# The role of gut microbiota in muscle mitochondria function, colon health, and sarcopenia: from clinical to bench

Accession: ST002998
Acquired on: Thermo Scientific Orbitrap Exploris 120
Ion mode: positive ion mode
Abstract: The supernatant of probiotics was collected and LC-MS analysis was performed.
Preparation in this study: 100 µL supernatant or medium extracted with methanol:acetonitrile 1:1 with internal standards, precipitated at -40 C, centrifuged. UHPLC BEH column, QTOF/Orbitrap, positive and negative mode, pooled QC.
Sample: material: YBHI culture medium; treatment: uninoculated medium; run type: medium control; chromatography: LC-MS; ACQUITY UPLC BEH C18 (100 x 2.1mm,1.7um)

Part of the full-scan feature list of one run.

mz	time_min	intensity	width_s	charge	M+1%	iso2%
312.1	0.24	2.3e5	3	-	-	-
335.2	0.25	2.5e5	4	-	-	-
536.2	0.28	2.9e6	2	-	-	-
628.2	0.28	2.7e6	2	1	53	-
702.2	0.28	2.7e6	2	1	67	-
610.2	0.28	2.5e6	2	1	59	-
776.2	0.28	2.2e6	2	1	69	-
704.2	0.28	1.4e6	2	1	42	-
850.2	0.28	1.3e6	2	1	76	-
630.2	0.28	1.2e6	2	-	-	-
852.2	0.28	9.5e5	3	1	55	-
924.3	0.28	7.6e5	3	-	-	-
925.3	0.28	7.4e5	3	1	86	-
998.3	0.28	3.5e5	2	1	99	-
1000.3	0.28	3.4e5	2	1	72	-
708.5	0.29	3.2e6	3	1	46	10
680.5	0.29	3.0e6	3	1	43	12
338.3	0.29	1.9e6	3	-	-	-
554.2	0.29	1.8e6	3	1	53	-
736.5	0.29	1.7e6	3	1	49	18
162.1	0.29	1.6e6	3	-	-	-
371.1	0.29	1.5e6	3	1	31	-
684.2	0.29	1.4e6	3	1	16	-
685.2	0.29	7.8e5	3	1	61	-
242.0	0.29	7.1e5	3	-	-	-
391.3	0.29	7.0e5	3	-	-	-
556.2	0.29	6.5e5	3	1	34	-
758.2	0.29	5.7e5	3	-	-	-
445.1	0.29	5.4e5	4	1	40	-
355.1	0.29	4.9e5	3	1	23	-
759.2	0.29	4.8e5	3	1	72	-
223.1	0.29	3.9e5	2	-	-	-
531.4	0.29	2.6e5	2	-	-	-
376.3	0.30	3.7e6	2	1	26	-
449.3	0.30	2.3e6	4	1	30	-
208.2	0.30	2.2e6	3	-	-	-
198.2	0.30	1.6e6	3	-	-	-
173.1	0.30	1.5e6	3	-	-	-
339.3	0.30	1.3e6	2	-	-	-
502.3	0.30	1.2e6	2	1	35	9
408.3	0.30	1.1e6	3	-	-	-
771.6	0.30	1.0e6	3	-	-	-
250.2	0.30	8.9e5	2	-	-	-
249.2	0.30	8.4e5	5	-	-	-
254.2	0.30	7.6e5	5	-	-	-
398.2	0.30	4.1e5	2	-	-	-
256.2	0.30	3.9e5	3	-	-	-
424.3	0.30	3.4e5	3	-	-	-
272.2	0.30	3.4e5	5	-	-	-
517.4	0.30	2.6e5	4	-	-	-
282.3	0.31	3.5e6	3	1	20	-
209.2	0.31	2.5e6	3	-	-	-
235.2	0.31	2.3e6	3	-	-	-
233.2	0.31	2.3e6	3	1	12	-
179.1	0.31	1.9e6	3	-	-	-
296.2	0.31	1.8e6	3	-	-	-
294.2	0.31	1.4e6	3	-	-	-
291.2	0.31	1.4e6	3	-	-	-
610.5	0.31	1.2e6	2	-	-	-
280.2	0.31	1.2e6	3	-	-	-
172.1	0.31	1.1e6	3	-	-	-
308.2	0.31	1.1e6	3	-	-	-
354.3	0.31	9.4e5	3	1	24	-
352.3	0.31	9.3e5	3	1	39	-
310.3	0.31	9.1e5	3	-	-	-
336.3	0.31	7.8e5	3	-	-	-
293.2	0.31	7.7e5	2	-	-	-
236.2	0.31	6.7e5	3	-	-	-
101.1	0.31	5.5e5	3	-	-	-
324.3	0.31	5.1e5	5	-	-	-
278.2	0.31	5.1e5	3	-	-	-
264.2	0.31	5.0e5	4	-	-	-
375.3	0.31	4.5e5	2	-	-	-
437.2	0.31	4.2e5	3	1	29	-
164.1	0.31	3.8e5	4	-	-	-
368.3	0.31	3.3e5	5	-	-	-
279.2	0.32	2.3e6	2	-	-	-
207.2	0.32	2.3e6	2	-	-	-
159.1	0.32	1.6e6	4	-	-	-
277.2	0.32	1.6e6	3	-	-	-
219.1	0.32	1.4e6	3	-	-	-
263.2	0.32	1.3e6	3	-	-	-
157.1	0.32	1.2e6	3	-	-	-
268.2	0.32	9.1e5	3	1	31	-
298.3	0.32	8.8e5	3	-	-	-
340.3	0.32	8.6e5	4	1	23	-
488.3	0.32	8.1e5	3	-	-	-
317.1	0.32	6.8e5	2	-	-	-
297.1	0.32	6.5e5	5	1	20	-
582.4	0.32	5.7e5	3	-	-	-
243.1	0.32	5.6e5	4	-	-	-
491.4	0.32	4.0e5	2	-	-	-
526.4	0.32	3.6e5	2	-	-	-
150.1	0.32	3.5e5	3	-	-	-
131.1	0.32	3.4e5	3	-	-	-
468.3	0.32	2.8e5	3	-	-	-
87.1	0.32	2.8e5	3	-	-	-
434.3	0.32	2.6e5	4	-	-	-
180.1	0.33	1.9e6	3	-	-	-
189.1	0.33	1.8e6	3	1	24	-
